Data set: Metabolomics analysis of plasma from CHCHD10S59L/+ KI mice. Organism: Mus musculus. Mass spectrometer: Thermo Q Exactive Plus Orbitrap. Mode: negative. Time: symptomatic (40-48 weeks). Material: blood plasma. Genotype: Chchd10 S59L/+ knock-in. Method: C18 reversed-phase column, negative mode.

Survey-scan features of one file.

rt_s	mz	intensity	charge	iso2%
68	415.067	7.5e5	-	-
68	140.985	3.7e5	-	-
68	333.004	3.0e5	-	-
68	96.959	9.5e5	-	-
68	353.010	3.0e5	-	-
69	659.071	5.2e5	-	-
69	94.980	2.7e5	-	-
69	291.731	2.0e5	-	-
69	687.003	5.5e5	-	-
69	78.958	3.6e5	-	-
69	148.043	3.3e5	-	-
69	290.693	2.1e5	-	-
69	394.012	1.9e5	-	-
69	642.095	3.4e5	-	-
69	131.009	2.6e5	-	-
69	291.477	2.4e5	-	-
69	87.924	1.8e5	-	-
69	478.081	3.7e5	-	-
69	145.923	2.5e5	-	-
69	135.029	2.1e5	-	-
69	133.923	2.0e5	-	-
70	101.023	4.0e5	-	-
70	126.904	3.8e5	-	-
70	161.008	3.4e5	-	-
70	190.035	2.2e5	-	-
70	174.040	2.7e5	-	-
70	290.952	1.1e6	-	-
70	243.062	5.6e5	-	-
70	360.999	3.0e5	-	-
71	103.002	6.5e5	-	-
71	86.023	3.2e5	-	-
71	147.029	2.1e5	-	-
71	160.024	1.0e6	-	-
71	635.094	4.5e5	-	-
71	390.065	4.2e5	-	-
71	445.097	3.8e5	-	-
71	163.024	3.8e5	-	-
71	691.003	3.7e5	-	-
71	586.182	2.0e5	-	-
71	168.980	3.8e5	-	-
71	290.943	2.5e5	-	-
71	111.019	8.7e5	-	-
71	138.970	5.0e5	-	-
71	180.981	3.3e5	-	-
71	646.087	3.0e5	-	-
71	291.477	2.8e5	-	-
72	131.034	3.2e5	-	-
72	491.129	1.8e5	-	-
72	116.034	5.2e5	-	-
72	245.967	1.9e5	-	-
72	343.004	1.1e6	-	-
72	89.000	4.9e5	-	-
72	300.041	2.6e5	-	-
72	78.971	2.3e5	-	-
73	89.045	1.1e6	-	-
73	88.039	7.6e5	-	-
73	418.964	3.7e5	-	-
73	97.930	2.7e5	-	-
73	189.949	2.6e5	-	-
73	203.067	2.4e5	-	-
73	185.948	2.3e5	-	-
73	100.925	5.5e5	-	-
73	59.011	3.3e5	-	-
73	58.003	3.0e5	-	-
73	179.055	8.5e5	-	-
73	640.097	6.7e5	-	-
73	125.000	5.2e5	-	-
73	740.517	3.4e5	-	-
73	179.019	3.0e5	-	-
73	177.040	2.9e5	-	-
74	269.089	5.5e5	-	-
74	72.992	3.7e5	-	-
74	86.022	3.6e5	-	-
74	143.082	3.3e5	-	-
74	173.056	2.7e5	-	-
74	244.968	9.4e5	-	-
74	445.581	5.9e5	-	-
74	204.950	4.7e5	-	-
74	241.974	4.5e5	-	-
75	71.012	9.6e5	-	-
75	104.927	7.1e5	-	-
75	199.978	3.4e5	-	-
75	117.018	3.3e5	-	-
75	300.006	7.1e5	-	-
75	118.926	4.0e5	-	-
75	144.959	3.8e5	-	-
75	88.038	8.1e5	-	-
75	187.072	7.6e5	-	-
75	186.045	7.5e5	-	-
75	152.076	2.2e5	-	-
75	691.003	2.8e5	-	-
76	393.013	8.4e5	-	-
76	60.595	4.5e5	-	-
76	290.691	4.2e5	-	-
76	644.089	6.0e5	-	-
76	508.995	3.3e5	-	-
76	740.518	5.1e5	-	-
76	278.125	4.8e5	-	-
76	58.004	3.5e5	-	-
76	58.004	3.4e5	-	-
77	98.955	3.5e5	-	-
77	370.008	2.9e5	-	-
77	114.054	2.4e5	-	-
77	113.925	9.4e5	-	-
77	203.103	7.9e5	-	-
77	274.077	4.3e5	-	-
77	291.731	3.1e5	-	-
77	145.097	3.0e5	-	-
77	131.034	2.4e5	-	-
77	622.133	3.3e5	-	-
77	159.113	9.9e5	-	-
77	291.478	3.3e5	-	-
77	59.012	3.3e5	-	-
77	642.094	2.7e5	-	-
78	393.013	1.0e6	-	-
78	86.023	4.0e5	-	-
78	290.691	4.0e5	-	-
78	608.090	3.2e5	-	-
78	266.946	7.7e5	-	-
78	157.097	6.1e5	-	-
78	248.097	4.3e5	-	-
78	418.963	3.9e5	-	-
79	177.040	3.5e5	-	-
79	72.896	2.0e5	-	-
79	174.040	9.4e5	-	-
80	88.038	7.3e5	-	-
80	183.015	4.7e5	-	-
80	117.918	4.7e5	-	-
80	273.065	3.8e5	-	-
80	607.132	2.3e5	-	-
80	632.092	4.5e5	-	-
80	207.051	4.3e5	-	-
80	168.017	3.6e5	-	-
80	226.976	3.1e5	-	-
80	145.097	2.0e5	-	-
80	190.035	2.0e5	-	-
80	579.084	4.5e5	-	-
80	132.029	3.2e5	-	-
80	113.023	3.0e5	-	-
80	642.094	2.3e5	-	-
81	341.002	3.0e5	-	-
81	86.023	2.4e5	-	-
81	131.034	2.2e5	-	-
81	144.922	1.2e6	-	-
81	641.091	9.4e5	-	-
81	627.092	7.6e5	1	-
81	203.997	4.1e5	-	-
82	67.274	1.8e5	-	-
82	646.090	4.5e5	-	-
82	608.091	2.5e5	-	-
82	72.992	3.3e5	-	-
82	315.042	9.4e5	-	-
83	291.213	8.6e5	-	-
83	225.061	2.4e5	-	-
83	239.077	2.1e5	-	-
84	85.028	4.7e5	-	-
84	674.041	2.6e5	-	-
84	159.113	3.9e5	-	-
84	416.963	2.1e5	-	-
84	661.097	9.2e5	1	-
84	351.057	6.2e5	-	-
84	607.161	2.0e5	-	-
84	483.111	6.7e5	-	-
84	217.016	2.0e5	-	-
85	135.030	5.6e5	-	-
85	93.381	1.9e5	-	-
85	344.165	1.8e5	-	-
85	341.002	2.6e5	-	-
85	290.956	4.4e5	-	-
85	391.047	3.8e5	-	-
85	194.027	2.5e5	-	-
86	390.055	1.1e6	-	-
86	345.964	9.0e5	-	-
86	505.093	6.2e5	-	-
86	687.003	4.8e5	-	-
86	406.993	3.5e5	-	-
86	691.003	3.0e5	-	-
86	692.006	2.7e5	-	-
86	659.072	2.6e5	-	-
86	444.923	1.9e5	-	-
86	290.946	1.2e6	-	-
86	99.924	8.9e5	-	-
86	85.028	5.7e5	-	-
86	58.302	3.5e5	-	-
86	373.009	4.4e5	-	-
86	61.987	3.6e5	-	-
86	184.985	1.9e5	-	-
86	118.926	3.9e5	-	-
87	691.059	5.3e5	-	-
87	132.029	2.5e5	-	-
87	448.961	2.2e5	-	-
87	435.959	2.4e5	-	-
87	447.959	8.9e5	-	-
87	539.031	1.9e5	-	-
88	314.070	2.1e5	-	-
88	231.062	1.8e5	-	-
88	175.072	5.4e5	-	-
88	425.006	3.0e5	-	-
88	648.088	3.0e5	-	-
88	478.017	2.7e5	-	-
88	333.004	2.5e5	-	-
88	186.113	2.2e5	-	-
88	538.084	1.9e5	-	-
88	458.109	7.3e5	-	-
88	289.937	5.6e5	-	-
88	630.993	2.5e5	-	-
89	329.030	3.3e5	-	-
89	145.036	4.4e5	-	-
90	649.085	4.8e5	-	-
90	645.089	1.1e6	-	-
90	647.086	7.8e5	-	-
90	234.081	5.2e5	-	-
90	698.000	5.0e5	-	-
90	279.909	3.1e5	-	-
90	331.046	1.8e5	-	-
90	351.998	7.6e5	-	-
90	118.926	4.8e5	-	-
90	99.007	2.2e5	-	-
90	145.923	1.8e5	-	-
91	315.885	2.3e5	-	-
91	158.900	2.2e5	-	-
91	174.828	1.9e5	-	-
91	114.933	7.7e5	-	-
91	401.954	3.4e5	-	-
91	701.996	2.2e5	-	-
91	111.019	4.5e5	-	-
91	155.009	2.4e5	-	-
91	699.002	1.8e5	-	-
92	699.998	3.1e5	-	-
92	191.842	4.6e5	-	-
92	411.983	2.0e5	1	-
92	244.940	7.4e5	-	-
92	193.839	5.1e5	-	-
92	195.836	2.4e5	-	-
92	714.009	2.1e5	-	-
93	146.017	3.1e5	-	-
93	443.921	6.1e5	-	-
93	99.924	7.3e5	-	-
93	310.097	5.0e5	-	-
93	200.949	4.0e5	-	-
93	331.995	2.7e5	-	-
94	381.006	2.5e5	-	-
94	375.026	2.3e5	-	-
94	275.010	2.9e5	-	-
94	199.072	2.1e5	-	-
94	216.853	1.9e5	-	-
94	118.926	4.1e5	-	-
95	99.924	7.5e5	-	-
95	218.817	3.1e5	-	-
95	177.040	2.8e5	-	-
95	214.929	2.0e5	-	-
95	133.050	2.1e5	-	-
95	288.121	2.2e5	-	-
95	460.923	5.2e5	-	-
95	371.001	5.0e5	-	-
96	220.814	3.5e5	-	-
96	307.853	3.1e5	-	-
96	118.926	4.6e5	-	-
96	229.047	4.6e5	-	-
96	207.836	3.9e5	-	-
96	305.856	3.8e5	-	-
96	269.879	3.7e5	-	-
96	157.061	3.0e5	-	-
96	352.014	1.9e5	-	-
96	239.903	1.8e5	-	-
96	205.839	3.5e5	-	-
96	225.897	3.5e5	-	-
96	277.843	3.3e5	-	-
96	174.955	3.1e5	-	-
96	257.819	2.9e5	-	-
96	275.846	2.9e5	-	-
96	271.877	2.8e5	-	-
96	213.889	2.5e5	-	-
96	321.967	2.0e5	-	-
97	292.872	4.6e5	-	-
97	351.016	2.0e5	-	-
97	197.902	1.9e5	-	-
97	159.859	1.8e5	-	-
97	71.012	7.3e5	-	-
97	152.029	4.8e5	1	-
97	272.958	3.3e5	-	-
97	162.838	3.1e5	-	-
97	90.026	9.0e5	-	-
97	160.841	2.9e5	-	-
97	383.957	2.2e5	-	-
98	315.953	2.7e5	-	-
98	354.013	2.5e5	-	-
98	130.050	2.5e5	-	-
98	196.028	3.0e5	-	-
98	250.952	3.0e5	-	-
98	334.951	1.9e5	-	-
99	135.894	6.8e5	-	-
99	99.924	6.1e5	-	-
99	430.068	2.6e5	-	-
99	348.018	2.1e5	-	-
99	268.044	2.8e5	-	-
99	130.086	1.0e6	1	-
99	298.974	3.5e5	-	-
99	137.891	2.6e5	-	-
100	273.002	4.8e5	-	-
100	217.944	4.1e5	-	-
100	337.003	4.1e5	-	-
100	235.919	3.5e5	-	-
100	218.943	1.9e5	-	-
100	412.061	3.7e5	-	-
100	304.034	2.2e5	-	-
100	214.950	2.1e5	-	-
100	206.915	2.0e5	-	-
100	367.011	9.0e5	-	-
100	432.120	4.9e5	1	-
100	236.969	4.6e5	-	-
100	331.072	2.8e5	-	-
100	199.941	2.1e5	-	-
100	251.913	6.1e5	-	-
100	153.868	5.3e5	-	-
100	301.026	4.2e5	-	-
100	323.934	3.4e5	1	-
100	155.865	3.1e5	-	-
100	484.004	2.5e5	-	-
100	285.963	1.8e5	-	-
101	347.031	5.4e5	1	-
101	259.963	3.0e5	-	-
101	253.910	1.9e5	-	-
101	275.866	1.8e5	-	-
101	174.977	1.7e5	-	-
101	210.019	3.5e5	-	-
101	323.029	3.3e5	-	-
101	256.105	3.9e5	-	-
101	173.056	2.0e5	-	-
101	243.881	8.3e5	-	-
101	281.855	8.2e5	1	12
101	200.971	2.3e5	-	-
102	368.010	8.5e5	-	-
102	267.899	6.5e5	-	-
102	233.947	5.8e5	-	-
102	326.972	2.3e5	-	-
102	68.994	6.9e5	-	-
102	160.061	4.8e5	1	-
102	175.024	3.0e5	-	-
102	286.993	2.2e5	-	-
102	245.878	1.8e5	-	-
102	201.802	7.7e5	-	-
102	124.006	2.7e5	-	-
103	206.049	2.7e5	-	-
103	185.056	2.7e5	-	-
104	122.893	4.8e5	-	-
104	193.815	3.8e5	-	-
104	99.924	5.1e5	-	-
104	160.841	4.3e5	-	-
104	162.838	3.9e5	-	-
104	164.835	1.7e5	-	-
105	235.072	3.6e5	1	-
105	99.924	5.0e5	-	-
105	198.808	1.9e5	-	-
105	283.995	1.8e5	-	-
106	157.862	4.9e5	-	-
106	118.926	3.9e5	-	-
106	356.007	3.1e5	1	-
106	129.018	2.1e5	-	-
106	188.056	8.9e5	-	-
106	178.017	5.3e5	-	-
106	227.894	2.2e5	-	-
106	225.897	6.7e5	-	-
106	460.923	4.4e5	1	-
106	215.886	4.0e5	-	-
106	261.851	3.3e5	-	-
106	163.846	2.2e5	-	-
106	307.178	2.2e5	-	-
107	122.893	6.2e5	-	-
107	161.849	2.4e5	-	-
107	356.112	2.3e5	-	-
107	143.034	1.8e5	-	-
108	207.836	1.2e6	-	-
108	209.833	4.2e5	-	-
108	295.005	1.9e5	-	-
108	205.839	1.1e6	-	-
108	257.819	7.3e5	-	-
108	118.926	3.6e5	-	-
108	217.865	2.2e5	-	-
108	124.890	2.1e5	-	-
108	114.933	6.4e5	-	-
108	290.089	5.5e5	-	-
108	362.051	3.8e5	-	-
108	159.859	3.1e5	-	-
109	197.902	3.2e5	-	-
109	125.872	2.0e5	-	-
109	99.925	5.1e5	-	-
109	352.854	4.4e5	-	-
109	147.029	4.2e5	-	-
109	180.066	2.4e5	-	-
109	233.931	2.2e5	-	-
109	96.949	2.0e5	-	-
109	252.088	2.0e5	-	-
110	215.868	3.2e5	-	-
110	114.933	6.8e5	-	-
110	117.018	6.5e5	-	-
110	440.087	1.8e5	1	-
110	342.120	8.8e5	-	-
110	216.099	2.9e5	1	-
110	259.816	2.5e5	-	-
